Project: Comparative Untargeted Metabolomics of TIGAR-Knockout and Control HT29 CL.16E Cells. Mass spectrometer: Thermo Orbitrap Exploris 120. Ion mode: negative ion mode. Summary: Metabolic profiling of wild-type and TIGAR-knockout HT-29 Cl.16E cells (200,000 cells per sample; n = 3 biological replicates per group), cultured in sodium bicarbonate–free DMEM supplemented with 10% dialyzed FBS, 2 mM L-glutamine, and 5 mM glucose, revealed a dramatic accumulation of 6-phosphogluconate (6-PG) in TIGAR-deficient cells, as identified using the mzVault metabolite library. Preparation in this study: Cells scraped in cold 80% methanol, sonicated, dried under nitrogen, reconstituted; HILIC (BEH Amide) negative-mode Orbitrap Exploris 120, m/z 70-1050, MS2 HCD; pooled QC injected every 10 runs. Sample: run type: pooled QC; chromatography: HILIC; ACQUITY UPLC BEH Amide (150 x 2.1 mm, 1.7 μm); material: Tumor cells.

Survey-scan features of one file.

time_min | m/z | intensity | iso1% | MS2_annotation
1.38 | 229.135 | 6.9e5 | 15 |
1.38 | 225.008 | 6.9e5 | - |
1.39 | 202.108 | 3.2e6 | 9 |
1.39 | 301.015 | 1.6e6 | 15 |
1.39 | 375.034 | 1.3e6 | 25 |
1.39 | 270.207 | 8.4e5 | - |
1.39 | 243.171 | 7.7e5 | - |
1.39 | 364.225 | 7.6e5 | 20 |
1.39 | 192.067 | 3.7e6 | 12 |
1.39 | 224.068 | 9.9e5 | 11 |
1.39 | 283.051 | 7.0e5 | 9 |
1.40 | 242.176 | 1.0e7 | 15 | C13H24NO3-
1.40 | 277.096 | 8.5e5 | - |
1.40 | 333.111 | 7.8e5 | - |
1.41 | 285.126 | 1.8e6 | 15 |
1.41 | 354.203 | 1.2e6 | 17 |
1.41 | 178.051 | 9.1e5 | 10 |
1.43 | 208.065 | 1.2e6 | 9 |
1.48 | 198.034 | 9.6e5 | 9 |
1.53 | 256.997 | 9.0e5 | 8 | C6H9O9S-
1.57 | 196.017 | 1.8e6 | 12 | C9H7ClNO2-
1.78 | 346.117 | 9.6e5 | - |
1.95 | 349.105 | 1.1e6 | 18 |
2.34 | 240.028 | 1.8e6 | - |
2.34 | 177.040 | 9.4e5 | - | C6H9O6-
2.35 | 183.007 | 1.2e6 | - |
2.39 | 332.059 | 9.0e5 | - |
2.45 | 153.982 | 4.2e6 | 3 |
2.50 | 243.096 | 1.6e6 | - |
2.57 | 169.834 | 8.8e5 | - |
2.58 | 231.028 | 8.5e5 | 7 |
2.68 | 212.033 | 2.1e6 | - |
2.68 | 242.176 | 1.3e6 | 14 |
2.70 | 213.017 | 4.7e6 | 7 |
2.75 | 305.097 | 8.8e5 | 15 |
2.79 | 214.030 | 7.7e5 | - |
2.80 | 176.056 | 7.4e5 | - | C6H10NO5-
2.85 | 242.176 | 8.7e5 | 17 |
2.92 | 305.097 | 8.1e5 | - |
3.01 | 282.050 | 5.6e6 | 8 |
3.01 | 246.073 | 2.0e6 | 8 |
3.06 | 213.017 | 6.0e6 | 7 | C6H10ClO6-
3.06 | 177.040 | 1.0e6 | 7 |
3.08 | 288.047 | 1.8e6 | 9 |
3.14 | 226.028 | 3.1e6 | 11 |
3.18 | 240.043 | 8.6e5 | - |
3.19 | 224.068 | 4.1e6 | 10 | C9H10N3O4-
3.19 | 287.063 | 2.4e6 | 10 |
3.20 | 384.971 | 1.9e6 | 8 |
3.21 | 168.989 | 1.5e6 | - |
3.34 | 225.052 | 9.3e5 | 10 |
3.35 | 284.035 | 2.3e6 | 10 |
3.38 | 192.067 | 7.4e5 | 12 |
3.39 | 224.068 | 1.7e6 | 10 |
3.39 | 283.051 | 1.3e6 | 11 |
3.41 | 285.126 | 1.9e6 | 16 |
3.52 | 273.128 | 2.5e6 | 13 |
3.54 | 208.065 | 1.4e6 | 8 |
3.55 | 275.104 | 1.1e6 | 16 |
3.57 | 286.050 | 1.3e7 | 10 |
3.57 | 241.119 | 1.0e7 | 13 |
3.57 | 257.024 | 9.0e6 | 11 |
3.57 | 221.012 | 6.9e6 | - |
3.57 | 259.039 | 5.8e6 | 12 |
3.57 | 243.044 | 4.2e6 | 10 |
3.57 | 190.037 | 3.2e6 | 8 |
3.57 | 254.024 | 2.8e6 | - |
3.57 | 195.033 | 2.6e6 | 10 |
3.57 | 290.027 | 1.1e6 | - |
3.57 | 166.062 | 1.0e6 | - |
3.57 | 333.076 | 7.6e5 | - |
3.57 | 202.029 | 7.5e5 | - |
3.57 | 160.007 | 7.0e5 | - |
3.57 | 322.027 | 6.9e5 | - |
3.57 | 218.103 | 3.9e8 | 10 |
3.57 | 224.068 | 4.7e7 | 10 |
3.57 | 256.040 | 3.8e7 | 8 | C9H10N3O4S-
3.57 | 305.056 | 3.0e7 | 10 |
3.57 | 225.052 | 2.7e7 | 9 |
3.57 | 273.066 | 1.8e7 | 11 |
3.57 | 258.055 | 1.5e7 | 12 | C9H12N3O4S-
3.57 | 210.017 | 1.2e7 | 5 | C5H9NO6P-
3.57 | 227.067 | 1.2e7 | 9 | C9H11N2O5-
3.57 | 306.040 | 8.1e6 | 10 |
3.57 | 261.055 | 7.2e6 | 8 |
3.57 | 329.093 | 7.2e6 | 12 |
3.57 | 242.078 | 7.0e6 | 9 |
3.57 | 274.050 | 6.6e6 | 7 |
3.57 | 254.080 | 5.8e6 | 6 |
3.57 | 272.035 | 5.7e6 | 8 |
3.57 | 212.068 | 5.7e6 | 9 |
3.57 | 226.083 | 5.5e6 | 9 |
3.57 | 307.112 | 5.3e6 | 16 |
3.57 | 276.066 | 5.0e6 | 10 |
3.57 | 338.012 | 4.9e6 | 9 |
3.57 | 187.042 | 4.2e6 | 7 |
3.57 | 308.056 | 4.1e6 | 9 | C9H14N3O7S-
3.57 | 180.078 | 4.0e6 | 10 | C8H10N3O2-
3.57 | 201.088 | 4.0e6 | 9 |
3.57 | 288.030 | 3.7e6 | - |
3.57 | 213.052 | 3.6e6 | 10 |
3.57 | 341.011 | 3.4e6 | - |
3.57 | 258.073 | 3.2e6 | 26 |
3.57 | 275.034 | 2.9e6 | 6 |
3.57 | 243.062 | 2.4e6 | - |
3.57 | 195.041 | 2.3e6 | 8 |
3.57 | 227.104 | 2.3e6 | 11 |
3.57 | 191.020 | 2.2e6 | - |
3.57 | 342.016 | 2.2e6 | - |
3.57 | 341.032 | 2.1e6 | - |
3.57 | 312.156 | 1.9e6 | 12 |
3.57 | 183.078 | 1.8e6 | 7 |
3.57 | 242.103 | 1.7e6 | 13 |
3.57 | 160.062 | 1.7e6 | - |
3.57 | 240.063 | 1.7e6 | - |
3.57 | 219.101 | 1.7e6 | - |
3.57 | 155.028 | 1.7e6 | - |
3.57 | 392.040 | 1.7e6 | - |
3.57 | 338.172 | 1.6e6 | 16 |
3.57 | 287.045 | 1.6e6 | - |
3.57 | 190.072 | 1.5e6 | - |
3.57 | 289.102 | 1.5e6 | 17 |
3.57 | 185.057 | 1.5e6 | - |
3.57 | 167.046 | 1.5e6 | - |
3.57 | 241.047 | 1.4e6 | 11 |
3.57 | 309.043 | 1.4e6 | - |
3.57 | 229.135 | 1.3e6 | 17 |
3.57 | 194.046 | 1.3e6 | - |
3.57 | 298.141 | 1.2e6 | - |
3.57 | 328.151 | 1.1e6 | - |
3.57 | 239.034 | 1.1e6 | - |
3.57 | 229.083 | 1.1e6 | - |
3.57 | 274.014 | 1.1e6 | - |
3.57 | 155.083 | 1.0e6 | - |
3.57 | 169.025 | 1.0e6 | - |
3.57 | 155.046 | 1.0e6 | - |
3.57 | 292.016 | 1.0e6 | - |
3.57 | 169.834 | 1.0e6 | - |
3.57 | 151.051 | 9.9e5 | - |
3.57 | 333.091 | 9.8e5 | - |
3.57 | 181.062 | 9.6e5 | - |
3.57 | 209.057 | 9.4e5 | 13 |
3.57 | 343.029 | 8.7e5 | 37 |
3.57 | 167.837 | 8.5e5 | - |
3.57 | 186.046 | 8.3e5 | - |
3.57 | 192.008 | 8.1e5 | - |
3.57 | 290.045 | 7.9e5 | - |
3.57 | 270.073 | 7.4e5 | - |
3.57 | 169.062 | 7.1e5 | - |
3.57 | 216.981 | 7.0e5 | - |
3.57 | 197.057 | 6.9e5 | - |
3.57 | 150.056 | 6.9e5 | - |
3.57 | 170.046 | 6.8e5 | - |
3.57 | 353.022 | 6.8e5 | - |
3.58 | 330.040 | 5.8e7 | 12 | C11H12N3O7S-
3.58 | 271.057 | 5.5e7 | 12 |
3.58 | 253.047 | 1.3e7 | 12 | C10H9N2O6-
3.58 | 334.053 | 5.4e6 | 12 |
3.58 | 344.055 | 5.3e6 | 13 |
3.58 | 304.037 | 3.4e6 | - |
3.58 | 202.079 | 2.6e6 | 9 |
3.58 | 272.125 | 2.4e6 | - |
3.58 | 334.035 | 2.2e6 | - |
3.58 | 161.009 | 1.8e6 | - |
3.58 | 193.035 | 1.5e6 | - |
3.58 | 323.019 | 1.4e6 | 24 |
3.58 | 186.113 | 1.2e6 | - |
3.58 | 167.013 | 1.1e6 | - |
3.58 | 155.010 | 1.1e6 | - |
3.58 | 316.121 | 9.8e5 | - |
3.58 | 261.019 | 9.4e5 | - |
3.58 | 328.025 | 6.8e5 | - |
3.59 | 372.106 | 1.3e7 | 14 |
3.59 | 300.040 | 8.2e5 | - |
3.59 | 152.996 | 1.7e8 | 3 |
3.59 | 150.980 | 9.4e5 | - |
3.59 | 198.992 | 8.1e5 | - |
3.60 | 328.981 | 4.0e6 | 8 |
3.60 | 306.999 | 2.1e6 | - |
3.60 | 252.921 | 2.0e6 | - |
3.60 | 174.978 | 9.5e5 | - |
3.60 | 230.973 | 7.3e5 | - |
3.61 | 176.056 | 7.2e5 | - |
3.61 | 165.019 | 1.1e7 | 9 |
3.61 | 255.233 | 1.8e6 | 24 |
3.62 | 332.092 | 2.1e6 | 12 |
3.64 | 199.072 | 1.8e6 | 11 |
3.64 | 360.085 | 8.6e5 | 17 |
3.64 | 281.249 | 6.8e5 | - |
3.64 | 319.025 | 1.8e6 | - |
3.64 | 243.081 | 1.7e6 | - |
3.65 | 275.035 | 2.4e6 | 9 |
3.65 | 211.001 | 2.1e7 | 6 | C5H8O7P-
3.66 | 217.083 | 2.6e6 | - |
3.66 | 157.026 | 2.2e6 | 10 |
3.66 | 182.032 | 8.7e5 | - |
3.66 | 185.022 | 8.3e5 | - |
3.66 | 187.073 | 6.8e5 | - |
3.67 | 276.066 | 5.7e6 | 9 | C9H14N3O5S-
3.67 | 183.066 | 2.1e6 | - |
